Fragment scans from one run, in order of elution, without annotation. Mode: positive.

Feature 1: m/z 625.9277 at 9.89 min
{"mz": [133.0875, 134.0883, 144.0754, 166.0883, 177.1117, 188.1020, 221.1382, 283.2627, 331.1795, 333.1881, 375.1988, 377.2125, 419.2209, 614.3417],
 "intensity": [61, 17, 57, 60, 100, 26, 26, 41, 17, 32, 20, 32, 19, 17]}

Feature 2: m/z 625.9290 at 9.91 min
{"mz": [133.0855, 144.0739, 166.0890, 177.1118, 221.1372, 283.2635, 284.2651, 311.2956, 333.1886, 377.2130, 463.2630],
 "intensity": [15, 6, 5, 14, 7, 100, 25, 10, 5, 4, 4]}

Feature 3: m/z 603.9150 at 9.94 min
{"mz": [133.0867, 144.0745, 166.0921, 177.1120, 178.1152, 221.1382, 311.2927, 333.1935, 375.1900, 377.2136, 457.3115, 602.4067],
 "intensity": [89, 66, 66, 100, 33, 36, 30, 32, 26, 35, 29, 26]}

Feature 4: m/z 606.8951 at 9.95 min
{"mz": [133.0842, 144.0776, 166.0904, 283.2598, 377.2137, 603.4447, 604.4457, 606.8955],
 "intensity": [5, 3, 3, 17, 4, 64, 100, 35]}

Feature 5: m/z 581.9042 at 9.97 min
{"mz": [133.0865, 144.0759, 177.1124, 283.2637, 284.2653, 285.2654],
 "intensity": [4, 4, 8, 100, 21, 4]}

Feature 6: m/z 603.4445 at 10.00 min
{"mz": [603.4442],
 "intensity": [100]}

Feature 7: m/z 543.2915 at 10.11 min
{"mz": [142.9376, 423.3437, 463.3390, 540.8568, 541.3577, 543.2913],
 "intensity": [10, 6, 4, 4, 3, 100]}

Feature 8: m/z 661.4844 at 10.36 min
{"mz": [661.4858],
 "intensity": [100]}

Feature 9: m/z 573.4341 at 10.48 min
{"mz": [573.4340],
 "intensity": [100]}

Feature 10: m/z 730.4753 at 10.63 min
{"mz": [133.0845, 144.0760, 166.0911, 177.1087, 210.1172, 221.1279, 333.1912, 728.4891, 730.4750],
 "intensity": [9, 7, 12, 11, 6, 7, 10, 8, 100]}

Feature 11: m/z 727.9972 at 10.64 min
{"mz": [133.0848, 144.0757, 166.0891, 177.1113, 178.1191, 188.1032, 210.1147, 221.1375, 232.1301, 254.1388],
 "intensity": [52, 100, 100, 69, 77, 87, 59, 84, 55, 54]}

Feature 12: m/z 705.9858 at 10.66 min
{"mz": [133.0850, 144.0761, 166.0915, 177.1147, 210.1139, 375.1993, 377.2163, 421.2359, 701.3949],
 "intensity": [100, 79, 66, 91, 28, 31, 41, 28, 34]}

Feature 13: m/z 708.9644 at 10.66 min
{"mz": [133.0865, 144.0762, 166.0899, 177.1127, 188.1003, 210.1150, 377.2171, 378.2191, 708.9617],
 "intensity": [11, 10, 12, 11, 9, 7, 6, 5, 100]}

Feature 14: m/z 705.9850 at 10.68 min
{"mz": [133.0866, 144.0766, 166.0899, 177.1141, 188.1019, 210.1156, 289.1594, 377.2173, 419.2272, 421.2465, 485.3359, 657.3753, 701.3970],
 "intensity": [100, 60, 64, 41, 40, 26, 24, 45, 26, 47, 33, 21, 24]}

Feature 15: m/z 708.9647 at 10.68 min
{"mz": [133.0858, 144.0756, 166.0898, 188.1001, 210.1179, 254.1425, 708.9653],
 "intensity": [9, 5, 10, 10, 6, 5, 100]}

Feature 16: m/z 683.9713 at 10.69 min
{"mz": [133.0870, 144.0752, 166.0907, 175.0952, 177.1111, 178.1167, 188.1015, 210.1156, 221.1381, 377.2138],
 "intensity": [79, 91, 88, 29, 99, 31, 67, 42, 52, 100]}

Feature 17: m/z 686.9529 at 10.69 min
{"mz": [133.0876, 144.0775, 166.0899, 177.1119, 188.1029, 289.1600, 333.1861, 377.2106, 421.2357, 686.9509],
 "intensity": [8, 8, 7, 7, 4, 4, 5, 4, 5, 100]}

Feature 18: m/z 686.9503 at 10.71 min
{"mz": [133.0838, 144.0759, 166.0905, 177.1112, 188.1046, 210.1178, 221.1397, 232.1312, 377.2122, 421.2360, 686.9502],
 "intensity": [5, 10, 4, 7, 5, 5, 4, 2, 3, 3, 100]}

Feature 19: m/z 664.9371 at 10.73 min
{"mz": [133.0848, 144.0766, 177.1128, 188.1052, 210.1172, 289.1597, 377.2142, 441.3155, 657.3715, 664.9371],
 "intensity": [5, 7, 3, 3, 5, 3, 7, 3, 3, 100]}

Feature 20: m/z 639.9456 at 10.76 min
{"mz": [133.0849, 144.0755, 166.0914, 175.1006, 177.1125, 188.1022, 221.1380, 311.2933, 312.2994, 333.1876, 377.2107, 499.3512, 515.3525, 613.3375],
 "intensity": [58, 100, 65, 24, 92, 27, 37, 69, 26, 25, 32, 22, 20, 22]}

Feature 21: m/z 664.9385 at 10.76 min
{"mz": [133.0838, 144.0752, 166.0880, 177.1082, 188.1037, 661.4730, 662.4859, 664.9384],
 "intensity": [13, 6, 9, 8, 10, 13, 16, 100]}

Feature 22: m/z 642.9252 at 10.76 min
{"mz": [133.0865, 144.0757, 166.0883, 177.1116, 188.0958, 221.1359, 377.2103, 569.3099, 613.3399, 642.9241],
 "intensity": [9, 6, 3, 3, 5, 5, 3, 3, 3, 100]}

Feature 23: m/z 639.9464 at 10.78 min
{"mz": [133.0857, 144.0761, 166.0900, 177.1132, 188.1010, 221.1386, 265.1625, 289.1617, 311.2945, 333.1849, 377.2122, 378.2206, 513.3803, 613.3423],
 "intensity": [100, 92, 48, 46, 24, 33, 18, 19, 33, 32, 25, 17, 21, 20]}

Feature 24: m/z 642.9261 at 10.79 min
{"mz": [133.0868, 144.0777, 166.0905, 177.1152, 377.2133, 421.2328, 613.3364, 642.9235],
 "intensity": [10, 3, 4, 8, 4, 3, 4, 100]}

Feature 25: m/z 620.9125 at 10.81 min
{"mz": [133.0850, 144.0776, 166.0904, 177.1113, 188.1044, 221.1390, 232.1268, 333.1893, 377.2098, 501.3254, 613.3394, 617.4523, 618.4507, 620.9121],
 "intensity": [6, 5, 3, 9, 3, 3, 2, 4, 4, 2, 2, 6, 3, 100]}

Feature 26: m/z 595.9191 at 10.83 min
{"mz": [133.0858, 144.0779, 166.0887, 177.1125, 188.1035, 199.0945, 221.1393, 289.1604, 333.1895, 349.1926, 377.2107, 419.2251, 421.2532, 471.3308],
 "intensity": [94, 41, 44, 100, 27, 15, 31, 19, 28, 12, 30, 16, 29, 13]}

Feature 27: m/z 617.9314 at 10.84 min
{"mz": [133.0856, 144.0751, 166.0889, 177.1127, 188.0998, 283.2604, 333.1869, 377.2231, 615.4419],
 "intensity": [16, 10, 14, 12, 6, 7, 7, 8, 100]}

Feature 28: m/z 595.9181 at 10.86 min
{"mz": [133.0851, 144.0766, 166.0863, 177.1110, 221.1362, 265.1639, 377.2141, 421.2407, 569.3173],
 "intensity": [100, 46, 57, 82, 41, 40, 54, 46, 46]}

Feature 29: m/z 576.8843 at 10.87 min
{"mz": [133.0865, 144.0764, 177.1121, 221.1394, 232.1294, 569.3031, 576.8829],
 "intensity": [14, 12, 7, 6, 6, 7, 100]}

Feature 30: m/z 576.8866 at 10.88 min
{"mz": [133.0869, 177.1145, 333.1836, 576.8859],
 "intensity": [10, 11, 8, 100]}

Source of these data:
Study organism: Homo sapiens
Acquired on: maXis
Health: no asthma
Material: child mattress dust
Title: Mattress Dust
MassIVE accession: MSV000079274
